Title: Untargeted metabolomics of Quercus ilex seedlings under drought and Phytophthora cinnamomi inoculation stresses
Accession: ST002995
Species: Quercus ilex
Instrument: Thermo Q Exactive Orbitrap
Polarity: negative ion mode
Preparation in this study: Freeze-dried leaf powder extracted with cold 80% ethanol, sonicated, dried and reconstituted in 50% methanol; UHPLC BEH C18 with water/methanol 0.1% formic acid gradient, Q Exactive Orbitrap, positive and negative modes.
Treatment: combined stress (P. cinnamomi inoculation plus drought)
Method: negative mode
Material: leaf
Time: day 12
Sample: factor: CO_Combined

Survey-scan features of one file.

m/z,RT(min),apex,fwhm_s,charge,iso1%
112.982,4.55,2.4e6,6,-,-
469.171,4.55,1.4e6,3,1,29
469.150,4.55,1.2e6,3,1,26
403.064,4.56,5.0e6,3,1,19
387.049,4.56,3.9e6,3,1,17
325.048,4.56,1.5e6,3,1,17
239.056,4.56,8.8e5,3,-,-
353.145,4.57,4.5e6,3,1,15
468.044,4.57,1.2e6,3,2,46
512.059,4.57,1.0e6,4,2,58
363.166,4.57,4.6e6,3,1,18
587.198,4.57,2.6e6,2,1,33
447.151,4.57,2.0e6,3,1,23
227.092,4.57,1.7e6,3,1,14
639.170,4.57,1.2e6,2,1,29
535.086,4.57,9.1e5,2,1,25
609.181,4.57,7.8e5,3,1,32
449.203,4.58,1.2e6,3,1,20
159.066,4.58,1.1e6,3,-,-
431.119,4.58,1.1e6,3,1,24
435.093,4.58,9.3e5,3,1,22
198.936,4.59,1.3e6,85,-,-
499.161,4.59,1.1e6,4,1,33
395.192,4.59,1.2e6,3,1,19
508.101,4.59,9.2e5,3,2,54
451.219,4.60,1.5e6,3,1,26
110.976,4.60,1.4e6,2,-,-
341.124,4.60,8.0e5,3,1,21
511.203,4.60,1.8e6,3,1,26
323.033,4.60,9.9e5,3,1,18
287.150,4.60,9.6e5,3,1,13
521.187,4.61,2.5e6,2,1,21
177.019,4.61,1.2e6,3,-,-
261.088,4.61,1.1e6,3,1,20
293.124,4.61,6.0e6,3,1,13
363.120,4.61,1.5e6,2,1,20
517.096,4.62,1.7e6,3,1,22
555.172,4.62,1.2e6,3,1,32
397.135,4.62,7.5e6,3,1,17
533.187,4.62,7.0e6,3,1,26
547.086,4.62,1.7e6,3,1,25
351.129,4.62,1.5e6,3,1,16
189.077,4.62,1.3e6,3,-,-
325.093,4.62,8.3e5,3,1,19
585.159,4.62,7.7e5,3,1,21
543.193,4.63,2.3e6,3,1,24
465.122,4.63,1.2e6,3,1,26
473.166,4.63,9.8e5,2,1,31
197.045,4.63,7.9e5,3,-,-
399.036,4.64,8.6e5,3,1,23
361.093,4.64,2.7e6,3,1,23
553.154,4.64,1.6e6,3,1,16
206.082,4.64,8.1e5,3,-,-
569.170,4.65,1.5e6,3,1,25
89.024,4.65,1.4e6,43,-,-
471.172,4.65,1.2e6,4,1,20
379.161,4.65,6.6e6,3,1,16
477.138,4.65,4.9e6,3,1,18
415.138,4.65,2.8e6,3,1,21
107.050,4.65,2.0e6,3,-,-
481.135,4.65,1.5e6,3,1,23
533.107,4.65,7.8e5,3,1,24
491.145,4.65,7.8e5,3,1,29
371.098,4.66,5.7e6,3,1,19
435.129,4.66,5.2e6,3,1,24
865.198,4.66,2.2e6,13,1,54
363.166,4.66,1.5e6,3,-,-
526.020,4.66,8.4e5,3,2,41
463.182,4.66,3.2e6,3,1,22
459.151,4.66,1.1e6,3,1,25
373.150,4.67,2.8e6,3,1,17
451.219,4.67,2.1e6,3,1,19
879.214,4.67,1.2e6,3,1,46
353.122,4.68,1.9e6,3,1,19
337.093,4.68,1.2e6,3,1,19
449.203,4.68,1.1e6,3,1,22
421.112,4.68,1.1e6,3,1,15
337.106,4.68,9.0e5,3,-,-
591.187,4.68,2.4e6,3,1,37
431.119,4.68,2.0e6,3,1,20
239.129,4.68,1.2e6,3,1,14
112.982,4.69,2.3e6,7,-,-
393.177,4.69,1.3e6,4,-,-
391.122,4.69,1.2e6,3,1,17
199.098,4.69,5.9e6,3,1,11
527.065,4.69,3.5e6,3,2,54
112.982,4.69,2.7e6,5,-,-
194.946,4.69,1.6e6,54,-,-
543.193,4.70,2.8e6,3,1,27
121.029,4.70,2.1e6,3,1,9
225.077,4.70,1.4e6,3,1,13
293.064,4.70,1.1e6,3,1,18
583.166,4.70,7.8e5,3,1,32
577.134,4.70,9.9e5,5,-,-
157.051,4.71,3.6e6,3,1,8
361.150,4.71,1.1e6,3,1,27
515.192,4.71,9.2e5,3,1,37
555.172,4.71,1.4e6,3,1,28
677.187,4.72,3.0e6,3,1,40
407.156,4.72,1.2e6,3,1,24
327.106,4.72,1.1e6,3,1,16
453.176,4.72,9.0e5,3,-,-
305.124,4.72,1.7e6,3,1,18
219.124,4.72,1.0e6,3,-,-
395.192,4.72,7.9e5,3,1,20
447.151,4.73,3.7e6,5,1,20
329.088,4.73,2.2e6,3,1,17
443.081,4.73,9.6e5,2,1,19
533.187,4.74,2.4e6,4,1,25
523.145,4.74,2.3e6,2,1,27
525.218,4.74,1.5e6,3,1,22
487.182,4.74,8.0e5,3,1,26
401.145,4.74,5.4e6,3,1,19
397.135,4.74,2.1e6,3,1,18
409.060,4.74,1.9e6,3,1,23
545.166,4.74,9.1e5,3,1,30
337.093,4.75,3.4e6,3,1,18
91.004,4.75,6.6e6,11,-,-
277.069,4.75,1.6e6,3,1,14
517.192,4.76,4.1e6,3,1,31
373.150,4.76,2.8e6,3,1,17
221.082,4.76,1.4e6,3,1,13
307.059,4.76,8.4e5,3,1,15
449.203,4.76,1.3e6,2,1,23
239.092,4.76,9.4e5,3,1,16
407.098,4.77,4.0e6,3,1,19
521.187,4.77,2.5e6,3,1,26
369.082,4.77,1.9e6,3,1,18
609.146,4.77,1.4e6,3,1,33
373.093,4.77,1.0e6,2,1,21
451.219,4.77,9.1e5,2,1,18
271.082,4.77,8.1e5,3,1,20
475.182,4.77,2.4e6,3,1,23
207.931,4.77,1.1e6,134,-,-
621.198,4.77,8.5e5,3,1,38
541.192,4.78,4.5e6,3,1,29
393.177,4.78,2.1e6,4,1,17
627.229,4.78,1.0e6,2,1,30
601.214,4.78,9.3e5,3,1,30
587.198,4.78,2.4e6,3,1,30
377.182,4.78,8.4e5,3,1,20
417.140,4.78,8.1e5,3,1,27
135.045,4.79,2.2e6,3,1,10
413.070,4.79,1.9e6,3,1,17
299.077,4.79,1.1e6,3,1,15
535.203,4.79,8.9e5,4,1,23
431.119,4.79,6.3e6,3,1,20
112.982,4.79,2.6e6,4,-,-
407.134,4.79,1.6e6,3,1,28
241.892,4.79,8.2e5,29,-,-
465.104,4.80,9.4e5,3,1,23
347.134,4.80,8.3e5,3,-,-
561.140,4.81,2.8e6,3,1,32
385.114,4.81,2.8e6,3,1,23
395.096,4.81,2.1e6,3,1,18
525.198,4.81,1.7e6,3,1,31
425.086,4.81,1.7e6,3,1,17
215.092,4.81,1.2e6,4,1,15
879.214,4.81,8.5e5,2,1,47
403.161,4.82,3.0e6,3,1,18
431.192,4.82,1.7e6,3,1,21
583.185,4.82,7.8e5,3,1,27
397.135,4.83,6.5e6,3,1,18
407.109,4.83,2.3e6,3,1,22
189.077,4.83,1.6e6,3,1,8
351.129,4.83,1.5e6,3,1,18
241.072,4.83,1.4e6,2,1,13
567.192,4.83,1.4e6,3,1,27
449.107,4.83,9.5e5,3,1,18
465.122,4.84,2.9e6,3,1,15
729.146,4.84,2.1e6,3,1,37
543.193,4.84,1.6e6,2,1,26
377.145,4.84,8.3e5,3,1,20
571.203,4.84,3.5e6,5,1,30
521.203,4.84,3.5e6,2,1,28
110.976,4.84,1.8e6,21,-,-
567.209,4.84,1.1e6,2,1,25
411.187,4.84,8.0e5,4,-,-
131.071,4.85,5.9e6,2,-,-
112.982,4.85,2.5e6,6,-,-
583.204,4.85,1.7e6,3,1,30
491.177,4.85,1.5e6,2,1,25
343.140,4.85,1.1e6,3,1,17
569.187,4.85,2.1e6,3,1,28
287.056,4.86,5.2e6,2,1,16
112.982,4.86,3.1e6,9,-,-
201.113,4.86,2.7e6,3,1,13
401.049,4.86,1.0e6,3,1,24
409.150,4.86,1.1e6,4,1,30
365.181,4.86,9.3e5,3,1,18
423.060,4.87,1.4e6,2,1,18
391.161,4.87,1.1e6,3,1,17
373.093,4.87,1.3e6,3,1,21
545.208,4.87,1.1e6,3,1,25
349.150,4.87,7.8e5,3,1,18
91.004,4.88,5.7e6,2,-,-
677.060,4.88,1.1e6,2,2,71
393.177,4.88,2.8e6,3,1,21
427.182,4.88,2.0e6,3,1,22
659.198,4.88,1.1e6,3,1,40
